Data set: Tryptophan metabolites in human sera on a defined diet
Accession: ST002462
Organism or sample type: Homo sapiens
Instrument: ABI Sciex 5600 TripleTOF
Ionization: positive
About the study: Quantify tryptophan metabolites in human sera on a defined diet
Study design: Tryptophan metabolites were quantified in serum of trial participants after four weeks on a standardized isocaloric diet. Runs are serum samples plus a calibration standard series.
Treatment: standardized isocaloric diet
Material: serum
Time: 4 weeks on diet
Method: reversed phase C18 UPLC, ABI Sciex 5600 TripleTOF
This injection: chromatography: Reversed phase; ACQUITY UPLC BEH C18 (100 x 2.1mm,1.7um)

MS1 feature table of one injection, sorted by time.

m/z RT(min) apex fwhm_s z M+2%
90.953 4.14 2.2e2 9 - -
191.956 4.14 2.1e2 14 - -
126.066 4.14 1.8e2 25 - -
110.970 4.14 1.7e2 32 - -
98.992 4.14 1.6e2 37 - -
132.015 4.14 1.5e2 23 - -
153.068 4.14 1.5e2 23 - -
209.100 4.14 1.3e2 32 - -
139.052 4.14 1.2e2 21 - -
195.141 4.14 1.2e2 34 - -
101.068 4.14 1.2e2 28 - -
171.097 4.14 1.0e2 18 - -
199.189 4.14 9.9e1 14 - -
120.092 4.14 8.9e1 41 - -
95.056 4.14 8.5e1 28 - -
100.941 4.14 7.6e1 32 - -
154.981 4.14 6.8e1 37 - -
149.074 4.14 6.6e1 23 - -
127.973 4.14 6.1e1 23 - -
128.117 4.14 5.5e1 21 - -
124.050 4.22 1.3e2 41 - -
154.104 4.22 1.2e2 11 - -
163.130 4.22 6.1e1 11 - -
133.941 4.22 5.1e1 16 - -
245.910 4.26 5.7e1 16 - -
115.948 4.26 5.7e1 30 - -
83.946 4.26 4.5e1 51 - -
255.261 4.26 3.5e1 23 - -
153.106 4.30 4.1e2 11 - -
135.092 4.30 2.7e2 11 - -
177.966 4.30 2.5e2 9 - -
211.119 4.30 2.5e2 16 - -
371.146 4.30 2.5e2 32 - -
165.107 4.30 2.4e2 9 - -
303.919 4.30 2.3e2 9 - -
129.984 4.30 1.9e2 11 - -
143.096 4.30 1.6e2 11 - -
118.133 4.30 1.6e2 32 - -
168.119 4.30 1.2e2 23 - -
241.912 4.30 1.1e2 9 - -
102.100 4.30 1.0e2 44 - -
86.102 4.30 1.0e2 11 - -
151.126 4.30 9.6e1 57 - -
125.976 4.30 9.3e1 37 - -
133.040 4.30 9.0e1 25 - -
212.905 4.30 7.3e1 28 - -
111.090 4.33 4.6e2 9 - -
121.076 4.33 1.2e2 16 - -
93.077 4.33 1.1e2 14 - -
56.014 4.33 4.5e1 46 - -
70.069 4.33 3.8e1 34 - -
186.976 4.37 6.2e2 14 - -
136.074 4.37 6.0e2 28 - -
141.972 4.37 5.2e2 28 - -
139.020 4.37 4.7e2 14 - -
128.963 4.37 4.6e2 60 - -
110.069 4.37 3.9e2 9 - -
213.946 4.37 3.5e2 14 - -
288.143 4.37 3.4e2 11 - -
182.100 4.37 3.4e2 14 - -
117.969 4.37 2.5e2 34 - -
234.116 4.37 2.4e2 14 - -
144.115 4.37 2.2e2 21 - -
193.939 4.37 2.0e2 16 - -
156.083 4.37 1.9e2 23 - -
126.066 4.37 1.9e2 11 - -
183.120 4.37 1.8e2 7 - -
157.101 4.37 1.6e2 11 - -
157.113 4.37 1.5e2 11 - -
271.295 4.37 1.4e2 55 - -
346.152 4.37 1.3e2 14 - -
186.133 4.37 1.2e2 16 - -
111.975 4.37 1.2e2 16 - -
108.970 4.37 1.1e2 11 - -
201.028 4.37 1.1e2 14 - -
225.981 4.37 1.0e2 18 - -
108.053 4.37 1.0e2 14 - -
369.396 4.37 9.9e1 16 - -
197.938 4.37 9.7e1 16 - -
212.024 4.37 8.3e1 14 - -
143.092 4.37 8.2e1 16 - -
130.019 4.37 7.2e1 41 - -
104.963 4.37 5.9e1 9 - -
85.034 4.37 5.3e1 21 - -
131.942 4.37 5.3e1 23 - -
107.058 4.41 2.4e2 11 - -
125.116 4.41 6.5e1 14 - -
215.111 4.41 6.0e1 18 - -
197.148 4.45 6.1e2 12 - -
200.093 4.45 8.2e1 14 - -
223.087 4.45 6.8e1 18 - -
118.948 4.45 6.6e1 14 - -
213.133 4.49 5.8e2 12 - -
137.109 4.49 4.5e2 9 - -
155.122 4.49 3.5e2 9 - -
119.097 4.49 2.1e2 9 - -
173.136 4.49 1.9e2 14 - -
138.992 4.49 8.2e1 23 - -
215.995 4.49 6.2e1 18 - -
160.149 4.53 7.1e2 12 - -
142.136 4.53 6.9e2 16 - -
125.107 4.53 3.6e2 12 - -
143.121 4.53 2.7e2 12 - -
234.119 4.53 1.3e2 14 - -
146.074 4.53 1.1e2 16 - -
181.119 4.53 9.6e1 16 - -
217.882 4.53 9.0e1 30 - -
168.085 4.53 8.8e1 23 - -
158.169 4.53 6.1e1 30 - -
247.920 4.53 5.2e1 16 - -
95.093 4.56 4.7e2 18 - -
141.104 4.56 4.5e2 9 - -
158.133 4.56 4.5e2 14 - -
198.132 4.56 8.8e1 25 - -
171.165 4.64 2.3e2 23 - -
172.114 4.64 1.7e2 18 - -
75.049 4.64 3.9e1 41 - -
253.133 4.72 7.2e2 16 - -
175.136 4.72 4.4e2 9 - -
195.122 4.72 4.1e2 28 - -
153.106 4.72 3.6e2 9 - -
305.191 4.72 9.5e1 18 - -
120.055 4.76 3.0e2 14 - -
191.125 4.76 1.8e2 18 - -
193.143 4.76 1.7e2 21 - -
313.180 4.76 1.6e2 51 - -
224.151 4.76 1.0e2 18 - -
179.089 4.76 8.7e1 23 - -
126.103 4.76 7.8e1 18 - -
234.010 4.79 2.6e2 9 - -
219.136 4.79 1.9e2 12 - -
152.086 4.79 1.5e2 16 - -
167.125 4.79 8.7e1 14 - -
153.072 4.79 7.2e1 18 - -
234.109 4.83 3.7e2 16 - -
221.179 4.83 2.8e2 14 - -
101.972 4.83 2.4e2 16 - -
235.195 4.83 2.0e2 16 - -
195.143 4.83 2.0e2 30 - -
384.349 4.83 1.9e2 16 - -
155.092 4.83 1.7e2 25 - -
100.083 4.83 1.7e2 16 - -
147.127 4.83 1.1e2 48 - -
191.956 4.83 1.0e2 32 - -
241.140 4.83 9.8e1 25 - -
237.966 4.83 9.8e1 25 - -
209.141 4.83 9.2e1 41 - -
102.022 4.83 8.7e1 28 - -
185.136 4.83 8.6e1 14 - -
201.112 4.83 7.7e1 14 - -
198.098 4.83 7.7e1 30 - -
146.945 4.83 7.7e1 23 - -
193.107 4.83 7.4e1 30 - -
293.889 4.83 7.0e1 18 - -
187.979 4.83 6.2e1 18 - -
213.136 4.87 4.6e2 7 - -
126.976 4.87 3.3e2 87 - -
125.976 4.87 7.7e1 64 - -
95.056 4.87 6.2e1 23 - -
184.904 4.87 6.2e1 18 - -
98.969 4.91 6.2e2 32 - -
241.277 4.91 2.4e2 18 - -
140.082 4.91 1.9e2 78 - -
132.077 4.91 1.5e2 37 - -
116.983 4.91 1.1e2 85 - -
171.097 4.91 1.1e2 41 - -
163.128 4.91 9.4e1 14 - -
130.062 4.95 4.3e2 16 - -
159.979 4.95 2.4e2 37 - -
279.126 4.95 2.3e2 46 - -
69.998 4.95 1.9e2 94 - -
258.917 4.95 1.4e2 28 - -
84.050 4.95 1.3e2 53 - -
140.001 4.95 9.4e1 41 - -
369.396 4.95 7.7e1 23 - -
182.135 4.95 7.1e1 9 - -
83.946 4.95 7.1e1 28 - -
160.113 4.95 5.4e1 28 - -
124.976 4.99 7.2e2 32 - -
115.974 4.99 6.7e2 23 - -
391.332 4.99 4.5e2 21 - -
95.093 4.99 4.3e2 9 - -
171.117 4.99 3.8e2 30 - -
137.073 4.99 3.7e2 14 - -
351.349 4.99 3.7e2 9 - -
126.972 4.99 3.6e2 18 - -
99.977 4.99 3.1e2 32 - -
124.097 4.99 2.8e2 14 - -
145.968 4.99 2.5e2 9 - -
327.116 4.99 2.5e2 21 - -
94.973 4.99 2.4e2 39 - -
141.001 4.99 2.4e2 30 - -
383.343 4.99 2.3e2 9 - -
105.078 4.99 2.3e2 7 - -
161.029 4.99 2.1e2 28 - -
175.994 4.99 2.0e2 48 - -
158.017 4.99 2.0e2 14 - -
172.150 4.99 1.8e2 32 - -
179.126 4.99 1.8e2 18 - -
135.958 4.99 1.7e2 23 - -
167.934 4.99 1.6e2 25 - -
259.143 4.99 1.6e2 14 - -
371.364 4.99 1.6e2 21 - -
217.885 4.99 1.6e2 16 - -
253.207 4.99 1.5e2 9 - -
140.084 4.99 1.5e2 30 - -
216.152 4.99 1.5e2 21 - -
155.098 4.99 1.5e2 21 - -
157.113 4.99 1.4e2 21 - -
112.085 4.99 1.4e2 32 - -
146.073 4.99 1.4e2 18 - -
144.079 4.99 1.4e2 32 - -
140.974 4.99 1.4e2 11 - -
86.067 4.99 1.3e2 25 - -
154.981 4.99 1.3e2 14 - -
110.019 4.99 1.3e2 46 - -
108.054 4.99 1.3e2 11 - -
138.068 4.99 1.1e2 41 - -
170.135 4.99 1.1e2 16 - -
109.074 4.99 1.1e2 23 - -
156.119 4.99 1.1e2 14 - -
121.111 4.99 1.0e2 28 - -
113.069 4.99 9.5e1 11 - -
171.014 4.99 9.4e1 16 - -
188.076 4.99 9.3e1 16 - -
143.095 4.99 8.6e1 32 - -
225.935 4.99 8.3e1 18 - -
115.097 4.99 6.8e1 23 - -
196.934 4.99 5.9e1 37 - -
81.023 4.99 5.7e1 39 - -
139.087 5.02 1.6e2 23 - -
133.942 5.02 8.9e1 71 - -
241.131 5.06 5.4e2 23 - -
148.053 5.06 3.5e2 14 - -
156.982 5.06 3.3e2 23 - -
165.107 5.06 3.2e2 18 - -
372.145 5.06 3.0e2 14 - -
100.965 5.06 2.8e2 39 - -
220.204 5.06 2.5e2 30 - -
209.961 5.06 1.8e2 25 - -
214.166 5.06 1.8e2 23 - -
132.114 5.06 1.8e2 14 - -
172.009 5.06 1.5e2 18 - -
393.344 5.06 1.5e2 14 - -
73.950 5.06 1.5e2 44 - -
355.118 5.06 1.4e2 9 - -
133.041 5.06 1.3e2 30 - -
157.099 5.06 1.2e2 25 - -
135.130 5.06 1.2e2 23 - -
241.913 5.06 1.2e2 21 - -
111.973 5.06 1.2e2 18 - -
101.970 5.06 1.1e2 23 - -
138.993 5.06 1.1e2 39 - -
172.116 5.06 1.0e2 39 - -
154.102 5.06 1.0e2 28 - -
219.922 5.06 9.3e1 14 - -
182.980 5.06 9.1e1 48 - -
111.053 5.10 5.3e2 7 - -
101.068 5.10 3.9e2 18 - -
129.066 5.10 3.8e2 11 - -
314.192 5.10 1.6e2 23 - -
239.262 5.10 8.5e1 39 - -
141.081 5.10 5.9e1 16 - -
166.103 5.14 4.9e2 14 - -
223.155 5.14 1.8e2 9 - -
111.127 5.14 9.3e1 18 - -
381.328 5.14 5.4e1 18 - -
167.102 5.18 5.0e2 7 - -
193.110 5.18 5.6e1 16 - -
105.964 5.18 3.5e1 25 - -
215.149 5.22 5.6e2 18 - -
196.119 5.22 2.3e2 18 - -
113.117 5.22 1.5e2 34 - -
221.139 5.22 1.5e2 21 - -
101.949 5.22 1.5e2 12 - -
279.193 5.22 1.4e2 12 - -
155.018 5.22 1.2e2 18 - -
79.005 5.22 1.0e2 30 - -
132.015 5.22 9.5e1 25 - -
190.069 5.25 3.5e2 9 - -
184.904 5.25 7.7e1 48 - -
158.169 5.25 7.3e1 28 - -
183.120 5.29 6.0e2 14 - -
225.138 5.29 2.4e2 23 - -
119.097 5.29 1.3e2 46 - -
225.983 5.33 1.8e2 34 - -
185.111 5.33 9.0e1 25 - -
289.195 5.37 7.1e2 16 - -
159.980 5.37 1.3e2 16 - -
107.057 5.37 1.1e2 41 - -
160.980 5.37 6.2e1 25 - -
219.922 5.37 3.4e1 14 - -
145.064 5.41 5.3e2 9 - -
81.076 5.41 3.4e2 14 - -
105.078 5.41 3.1e2 14 - -
79.059 5.41 2.7e2 14 - -
283.147 5.41 2.6e2 16 - -
267.210 5.41 2.3e2 11 - -
115.950 5.41 8.8e1 30 - -
161.114 5.41 6.3e1 21 - -
156.116 5.41 4.9e1 14 - -
68.998 5.41 4.6e1 44 - -
85.035 5.45 9.2e1 14 - -
180.121 5.45 6.1e1 41 - -
195.933 5.48 6.0e2 9 - -
97.973 5.48 5.0e2 9 - -
113.973 5.48 4.7e2 18 - -
353.360 5.48 4.6e2 12 - -
313.183 5.48 4.6e2 14 - -
371.146 5.48 3.8e2 18 - -
335.165 5.48 3.8e2 12 - -
122.107 5.48 3.3e2 46 - -
341.135 5.48 3.2e2 12 - -
167.089 5.48 2.8e2 9 - -
234.009 5.48 2.6e2 21 - -
207.123 5.48 2.6e2 21 - -
157.982 5.48 2.5e2 21 - -
137.109 5.48 2.4e2 53 - -
84.966 5.48 2.3e2 57 - -
234.119 5.48 2.3e2 21 - -
181.104 5.48 2.2e2 9 - -
149.106 5.48 2.0e2 64 - -
225.282 5.48 2.0e2 21 - -
221.178 5.48 1.8e2 14 - -
371.359 5.48 1.8e2 14 - -
351.345 5.48 1.7e2 18 - -
395.379 5.48 1.5e2 23 - -
126.066 5.48 1.4e2 9 - -
243.912 5.48 1.3e2 16 - -
167.123 5.48 1.3e2 30 - -
358.245 5.48 1.2e2 53 - -
202.128 5.48 1.2e2 14 - -
174.072 5.48 1.2e2 11 - -
98.068 5.48 1.1e2 108 - -
270.309 5.48 1.1e2 39 - -
135.056 5.48 1.0e2 46 - -
130.019 5.48 9.9e1 12 - -
369.397 5.48 9.5e1 34 - -
158.097 5.48 9.3e1 34 - -
127.085 5.48 9.2e1 18 - -
88.083 5.48 7.0e1 12 - -
84.952 5.48 6.8e1 39 - -
223.934 5.48 6.8e1 25 - -
151.937 5.48 6.1e1 39 - -
258.126 5.48 6.0e1 23 - -
150.143 5.48 5.5e1 21 - -
70.996 5.52 8.8e1 69 - -
111.975 5.52 4.5e1 25 - -
169.102 5.56 6.8e2 18 - -
265.135 5.56 9.0e1 23 - -
208.157 5.56 7.3e1 14 - -
79.059 5.60 4.9e2 18 - -
91.061 5.60 3.3e2 9 - -
109.110 5.60 3.2e2 9 - -
93.077 5.60 2.4e2 9 - -
86.066 5.60 1.4e2 16 - -
100.120 5.60 1.2e2 11 - -
163.089 5.60 1.0e2 16 - -
67.058 5.60 9.8e1 18 - -
112.086 5.60 6.2e1 28 - -
127.985 5.60 3.4e1 23 - -
187.115 5.64 3.7e2 11 - -
211.119 5.64 2.0e2 16 - -
172.996 5.64 1.3e2 87 - -
262.886 5.64 1.3e2 23 - -
215.997 5.64 1.2e2 14 - -
235.121 5.64 1.2e2 32 - -
188.077 5.64 1.1e2 16 - -
137.074 5.64 1.0e2 39 - -
367.345 5.64 1.0e2 14 - -
191.956 5.64 9.3e1 16 - -
279.190 5.64 7.9e1 16 - -
82.020 5.64 7.5e1 39 - -
218.955 5.64 7.0e1 23 - -
152.087 5.64 7.0e1 32 - -
181.143 5.64 6.4e1 25 - -
191.129 5.64 5.3e1 32 - -
212.904 5.64 5.3e1 28 - -
138.141 5.64 4.3e1 18 - -
267.151 5.68 1.4e2 11 - -
153.070 5.68 1.1e2 16 - -
171.097 5.68 9.4e1 53 - -
197.104 5.68 8.4e1 16 - -
163.956 5.68 4.8e1 28 - -
195.120 5.71 1.3e2 14 - -
143.046 5.71 1.3e2 41 - -
101.067 5.71 7.2e1 25 - -
253.134 5.75 4.8e2 12 - -
213.134 5.75 4.3e2 14 - -
167.934 5.75 1.3e2 28 - -
191.088 5.75 1.2e2 16 - -
132.974 5.75 7.5e1 39 - -
139.124 5.79 2.2e2 14 - -
142.979 5.79 1.6e2 120 - -
199.117 5.79 1.2e2 18 - -
141.004 5.79 1.1e2 9 - -
185.004 5.79 8.3e1 37 - -
181.950 5.79 7.1e1 14 - -
201.029 5.79 6.2e1 28 - -
259.181 5.83 3.5e2 14 - -
